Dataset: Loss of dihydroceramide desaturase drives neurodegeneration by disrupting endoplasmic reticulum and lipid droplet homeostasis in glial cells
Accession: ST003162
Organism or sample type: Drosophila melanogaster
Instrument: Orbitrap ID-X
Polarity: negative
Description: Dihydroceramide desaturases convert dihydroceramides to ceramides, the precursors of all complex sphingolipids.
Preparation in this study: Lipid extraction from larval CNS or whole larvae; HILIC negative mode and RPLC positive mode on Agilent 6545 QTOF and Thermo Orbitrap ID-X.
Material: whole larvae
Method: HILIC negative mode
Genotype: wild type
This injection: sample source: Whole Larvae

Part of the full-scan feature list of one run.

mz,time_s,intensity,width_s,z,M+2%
94.013,575,1.3e4,10,-,-
123.902,575,1.6e4,30,-,-
157.052,576,1.8e4,8,-,-
87.009,576,1.2e4,3,-,-
133.014,577,6.0e4,3,-,-
147.030,577,2.3e4,3,-,-
91.030,577,4.2e4,12,-,-
128.035,578,1.1e5,14,-,-
101.024,579,1.4e4,2,-,-
130.041,579,1.2e4,13,1,-
123.902,580,1.7e4,6,-,-
100.986,580,1.7e4,7,-,-
88.041,581,9.4e4,3,-,-
135.045,581,4.3e4,16,-,-
119.025,581,3.4e4,10,-,-
87.009,582,1.2e4,3,-,-
94.981,583,1.7e5,4,-,-
116.072,583,2.2e4,4,-,-
116.025,583,1.5e4,9,-,-
92.025,584,1.9e4,10,-,-
101.024,584,1.5e4,10,-,-
114.020,584,1.2e4,75,-,-
123.902,585,1.8e4,3,-,-
132.020,585,1.6e4,30,-,-
118.051,585,1.5e4,8,-,-
95.025,585,1.2e4,53,-,-
91.030,586,4.1e4,14,-,-
112.986,586,1.8e4,11,-,-
86.975,586,1.6e4,6,-,-
87.009,586,1.2e4,9,-,-
128.035,587,1.1e5,8,-,-
91.022,588,1.0e5,3,-,-
118.051,588,1.3e4,6,-,-
113.036,589,2.4e4,5,-,-
157.052,589,1.9e4,10,-,-
116.072,589,2.3e4,11,-,-
101.024,589,1.6e4,10,1,-
116.025,589,1.6e4,7,-,-
94.981,591,1.7e5,3,-,-
123.902,591,1.7e4,6,-,-
88.041,591,9.4e4,4,-,-
114.020,592,1.3e4,18,-,-
135.045,593,4.3e4,4,-,-
86.975,593,1.4e4,13,-,-
119.025,593,3.3e4,8,-,-
87.009,593,1.2e4,10,-,-
341.108,594,1.7e4,3,-,-
133.014,594,3.8e4,3,-,-
116.072,594,2.1e4,4,-,-
91.022,596,1.1e5,10,-,-
88.040,596,1.1e5,18,-,-
91.030,596,4.5e4,18,-,-
92.025,596,1.9e4,20,-,-
123.902,596,1.6e4,12,-,-
112.986,596,1.5e4,6,-,-
116.025,596,1.5e4,17,-,-
76.970,596,1.4e4,48,-,-
260.033,598,4.5e4,3,-,-
341.108,598,4.2e4,3,-,-
119.025,598,3.5e4,8,-,-
101.024,599,1.5e4,4,-,-
113.036,600,2.4e4,37,-,-
116.072,600,2.2e4,3,-,-
118.051,600,1.4e4,8,-,-
130.041,600,1.3e4,14,-,-
100.986,601,1.8e4,28,-,-
116.929,601,1.4e4,37,-,-
341.108,601,3.4e4,3,1,-
98.025,601,3.0e4,3,-,-
94.981,603,1.8e5,4,-,-
121.041,604,2.5e4,131,-,-
98.025,605,3.2e4,3,-,-
116.072,605,2.1e4,5,-,-
191.020,605,1.2e5,8,-,-
133.014,605,5.7e4,3,-,-
147.030,605,2.8e4,3,-,-
341.109,605,1.5e4,3,-,-
148.040,606,1.7e4,81,-,-
123.902,606,1.7e4,10,-,-
128.035,607,1.1e5,34,-,-
119.025,607,3.2e4,5,-,-
116.072,607,2.1e4,10,-,-
159.031,607,1.8e4,73,-,-
112.986,607,1.6e4,11,-,-
94.981,608,1.8e5,5,-,-
119.025,608,3.2e4,3,-,-
93.001,608,3.0e4,10,-,-
101.024,608,1.6e4,10,-,-
94.013,608,1.3e4,3,-,-
135.045,609,4.2e4,13,-,-
88.041,610,9.1e4,3,-,-
130.041,612,1.3e4,8,-,-
178.051,613,9.7e4,30,-,-
82.030,613,2.1e4,67,1,-
92.025,613,1.8e4,4,-,-
112.986,613,1.5e4,10,-,-
93.001,614,3.1e4,11,-,-
111.020,614,1.3e4,61,-,-
119.025,614,3.6e4,10,-,-
87.009,615,1.2e4,3,-,-
91.022,616,1.0e5,4,-,-
97.041,617,4.4e4,4,-,-
116.072,617,2.2e4,11,-,-
191.020,618,1.1e5,11,-,-
133.014,618,6.1e4,3,-,-
147.030,618,2.7e4,3,-,-
341.108,618,1.4e4,6,-,-
130.087,619,5.4e4,4,-,-
92.025,619,1.9e4,6,-,-
121.029,619,1.2e4,46,-,-
100.986,621,1.8e4,18,-,-
94.981,622,1.8e5,4,-,-
157.052,622,1.8e4,3,-,-
101.024,622,1.9e4,12,-,-
119.025,623,3.1e4,2,-,-
87.009,623,1.3e4,7,-,-
130.041,623,1.2e4,8,1,-
141.021,624,4.2e4,5,-,-
92.025,624,1.9e4,6,-,-
191.020,624,8.9e4,7,-,-
133.014,624,3.7e4,4,-,-
341.108,624,2.3e4,2,-,-
157.052,624,2.0e4,4,-,-
119.025,625,3.3e4,10,-,-
116.072,625,2.0e4,6,-,-
123.902,625,1.9e4,11,-,-
98.025,626,3.3e4,4,-,-
94.013,626,1.4e4,16,-,-
94.981,626,1.8e5,6,-,-
130.087,626,5.3e4,11,-,-
118.051,628,1.3e4,3,-,-
130.041,628,1.2e4,3,-,-
159.031,629,1.9e4,23,-,-
100.986,629,1.8e4,15,-,-
114.020,629,1.3e4,36,-,-
87.009,629,1.3e4,10,-,-
116.025,630,1.4e4,18,1,-
91.030,631,4.2e4,3,-,-
94.981,631,1.8e5,12,-,-
101.024,631,1.5e4,13,-,-
133.014,632,5.2e4,3,-,-
98.025,632,3.7e4,11,-,-
147.030,632,2.5e4,3,-,-
92.025,633,2.1e4,6,-,-
116.035,633,1.6e4,41,-,-
97.041,634,5.4e4,21,-,-
123.902,634,1.9e4,4,-,-
112.986,634,1.6e4,6,-,-
157.052,635,2.3e4,12,-,-
133.014,635,1.7e5,3,-,-
191.020,635,1.0e5,3,1,-
341.108,635,8.6e4,3,-,-
147.030,635,7.5e4,3,-,-
130.087,635,5.1e4,4,-,-
260.033,635,3.8e4,3,-,-
180.067,635,2.9e4,5,1,-
96.970,635,2.7e4,5,-,-
132.020,635,1.7e4,76,-,-
145.062,635,1.4e4,3,-,-
86.975,635,1.4e4,30,-,-
166.054,635,1.2e4,88,-,-
78.959,635,1.2e4,4,-,-
88.041,636,8.9e4,4,-,-
97.041,638,4.9e4,3,-,-
130.041,638,1.2e4,11,-,-
130.087,638,5.1e4,7,-,-
123.902,639,2.2e4,3,-,-
136.052,639,1.2e4,136,-,-
91.022,640,1.1e5,4,-,-
88.040,640,9.2e4,4,1,-
93.001,640,3.0e4,6,-,-
91.030,641,3.8e4,4,-,-
95.025,641,1.3e4,14,-,-
116.072,641,2.2e4,13,-,-
87.009,641,1.2e4,9,-,-
128.035,642,1.0e5,13,-,-
113.036,642,2.5e4,17,-,-
157.052,642,2.0e4,4,-,-
112.986,642,1.7e4,20,-,-
94.981,643,1.8e5,6,-,-
119.025,643,3.5e4,17,-,-
131.083,643,3.0e4,2,-,-
123.902,643,2.0e4,4,-,-
92.025,643,1.8e4,8,1,-
133.014,643,3.7e4,3,-,-
98.025,643,3.4e4,5,-,-
101.024,643,1.7e4,4,-,-
91.030,644,4.2e4,6,-,-
159.031,644,2.0e4,83,1,-
157.052,644,2.0e4,3,-,-
156.078,645,1.4e4,3,-,-
123.902,646,1.8e4,3,-,-
133.014,647,4.4e4,3,-,-
94.981,648,1.5e5,3,-,-
123.902,648,1.7e4,2,-,-
135.045,649,3.9e4,4,-,-
94.981,650,1.5e5,2,-,-
156.078,650,5.2e4,5,1,-
91.030,650,3.6e4,2,-,-
103.040,650,2.8e4,6,-,-
